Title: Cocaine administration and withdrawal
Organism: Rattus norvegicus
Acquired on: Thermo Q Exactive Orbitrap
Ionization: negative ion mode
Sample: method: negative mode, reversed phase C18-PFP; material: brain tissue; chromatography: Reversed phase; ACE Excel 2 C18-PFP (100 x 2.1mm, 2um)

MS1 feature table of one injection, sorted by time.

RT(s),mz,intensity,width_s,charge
364,625.4,4.9e4,16,1
365,329.3,4.0e4,3,-
365,417.3,1.1e5,3,1
368,714.5,9.9e4,8,1
369,874.4,7.0e4,4,-
370,889.2,9.6e4,11,-
371,810.6,6.7e4,12,-
371,561.6,6.4e4,5,1
371,877.3,4.4e4,15,-
371,798.1,4.1e4,9,1
371,409.4,1.5e5,4,1
371,305.4,4.5e4,2,1
372,888.3,5.4e4,16,-
372,688.6,1.0e5,7,1
372,873.6,8.8e4,5,1
373,872.8,4.9e4,5,-
373,645.7,4.5e4,5,-
374,687.6,2.8e5,6,-
374,821.7,5.5e4,3,1
376,400.9,5.4e4,4,1
